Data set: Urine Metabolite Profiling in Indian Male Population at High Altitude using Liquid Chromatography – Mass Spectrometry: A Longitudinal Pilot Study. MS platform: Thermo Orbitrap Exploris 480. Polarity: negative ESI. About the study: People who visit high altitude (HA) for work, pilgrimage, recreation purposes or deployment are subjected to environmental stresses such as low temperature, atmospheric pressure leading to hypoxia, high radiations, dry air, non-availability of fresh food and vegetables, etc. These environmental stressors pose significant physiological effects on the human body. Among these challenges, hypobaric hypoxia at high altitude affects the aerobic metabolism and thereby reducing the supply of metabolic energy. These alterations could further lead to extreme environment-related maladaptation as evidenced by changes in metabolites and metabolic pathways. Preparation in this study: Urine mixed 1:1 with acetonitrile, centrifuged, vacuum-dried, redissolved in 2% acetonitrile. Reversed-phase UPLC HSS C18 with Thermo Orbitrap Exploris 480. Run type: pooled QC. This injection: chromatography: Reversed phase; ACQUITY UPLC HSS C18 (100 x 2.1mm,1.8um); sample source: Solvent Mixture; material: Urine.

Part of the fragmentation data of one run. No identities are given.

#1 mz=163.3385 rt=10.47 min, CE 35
71.8783 : 15 | 118.9922 : 100 | 119.9072 : 74 | 127.8697 : 26 | 144.0840 : 17

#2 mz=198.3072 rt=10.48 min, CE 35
160.8415 : 33 | 162.8385 : 100 | 163.8389 : 3

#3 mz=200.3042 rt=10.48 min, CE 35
57.0346 : 1 | 57.9863 : 1 | 87.0448 : 1 | 119.9488 : 1 | 153.8188 : 1 | 159.1830 : 1 | 162.8386 : 100 | 163.8392 : 1 | 164.8356 : 85 | 165.8364 : 2 | 182.1834 : 1

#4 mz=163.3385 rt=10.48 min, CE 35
118.9921 : 100 | 119.9072 : 43 | 144.4967 : 21

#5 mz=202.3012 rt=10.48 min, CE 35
123.0448 : 4 | 164.8355 : 100 | 165.8357 : 2 | 166.8326 : 31

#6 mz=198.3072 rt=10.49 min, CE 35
160.8416 : 41 | 162.8386 : 100 | 163.8389 : 2

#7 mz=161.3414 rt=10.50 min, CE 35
55.0216 : 43 | 57.0345 : 100 | 99.0448 : 69 | 101.0242 : 74 | 102.9751 : 43 | 125.8728 : 87 | 144.1586 : 60

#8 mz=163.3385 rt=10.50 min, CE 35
70.0437 : 21 | 100.9796 : 24 | 118.9922 : 100 | 120.0449 : 36 | 121.0339 : 20 | 127.8700 : 31 | 159.1315 : 25

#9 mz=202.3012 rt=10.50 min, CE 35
123.0449 : 4 | 164.8356 : 100 | 165.8361 : 2 | 166.8326 : 31

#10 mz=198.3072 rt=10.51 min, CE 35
160.8416 : 35 | 162.8386 : 100 | 163.8393 : 2

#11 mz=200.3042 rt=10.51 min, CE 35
117.0175 : 1 | 162.8386 : 100 | 163.8393 : 2 | 164.8356 : 84 | 165.8360 : 2

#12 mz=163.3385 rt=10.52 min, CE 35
90.8747 : 19 | 101.1257 : 15 | 118.9922 : 100 | 119.9070 : 25 | 120.0450 : 21 | 125.8728 : 25 | 127.8700 : 25

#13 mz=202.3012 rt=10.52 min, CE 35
123.0449 : 3 | 164.8356 : 100 | 165.8362 : 2 | 166.8326 : 29

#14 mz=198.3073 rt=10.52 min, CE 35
160.8416 : 37 | 162.8386 : 100 | 163.8390 : 1

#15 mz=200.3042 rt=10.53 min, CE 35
63.0519 : 1 | 68.9820 : 1 | 154.8623 : 1 | 162.8386 : 100 | 163.8389 : 3 | 164.8356 : 90 | 165.8359 : 2 | 195.1233 : 1

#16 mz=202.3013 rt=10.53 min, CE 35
73.0115 : 1 | 123.0449 : 4 | 164.8356 : 100 | 165.8361 : 2 | 166.8327 : 28

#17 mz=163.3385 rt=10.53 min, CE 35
58.0902 : 16 | 83.9930 : 17 | 118.9923 : 100 | 119.9073 : 55 | 125.8723 : 24 | 127.8699 : 32 | 151.9473 : 16

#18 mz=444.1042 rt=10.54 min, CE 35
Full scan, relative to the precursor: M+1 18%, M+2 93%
125.8729 : 1 | 160.8416 : 100 | 409.1358 : 4 | 444.1048 : 19

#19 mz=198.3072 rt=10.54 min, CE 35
160.8416 : 39 | 162.8386 : 100 | 163.8390 : 2

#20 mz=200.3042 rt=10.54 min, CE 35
100.9029 : 1 | 162.8386 : 100 | 163.8390 : 2 | 164.8356 : 92 | 165.8356 : 2 | 194.1829 : 1

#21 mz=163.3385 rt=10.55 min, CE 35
118.9921 : 100 | 119.9072 : 32 | 125.8728 : 13 | 127.8700 : 23

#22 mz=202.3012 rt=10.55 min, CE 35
123.0447 : 3 | 164.8356 : 100 | 165.8361 : 2 | 166.8327 : 29

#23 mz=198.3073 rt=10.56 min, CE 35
160.8416 : 34 | 162.8386 : 100 | 163.8391 : 2

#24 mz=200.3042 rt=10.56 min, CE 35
93.0427 : 1 | 162.8385 : 100 | 163.8392 : 2 | 164.8356 : 97 | 165.8362 : 2 | 166.1626 : 1

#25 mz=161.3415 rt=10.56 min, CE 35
57.0343 : 76 | 95.1335 : 63 | 125.8726 : 100

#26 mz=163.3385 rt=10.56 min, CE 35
73.0402 : 30 | 118.9921 : 100 | 119.9072 : 76 | 127.8700 : 40

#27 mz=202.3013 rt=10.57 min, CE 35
123.0449 : 3 | 164.8356 : 100 | 165.8363 : 2 | 166.8326 : 32

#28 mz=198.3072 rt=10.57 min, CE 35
160.8416 : 41 | 162.8385 : 100 | 163.8389 : 3

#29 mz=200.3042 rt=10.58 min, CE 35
51.0312 : 1 | 51.9901 : 1 | 122.0632 : 1 | 162.8386 : 100 | 163.8388 : 2 | 164.8356 : 89 | 165.8361 : 2 | 169.0954 : 1 | 187.2424 : 1

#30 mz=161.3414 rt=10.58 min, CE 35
57.0344 : 60 | 59.0295 : 42 | 70.0952 : 34 | 103.9509 : 33 | 125.8727 : 100
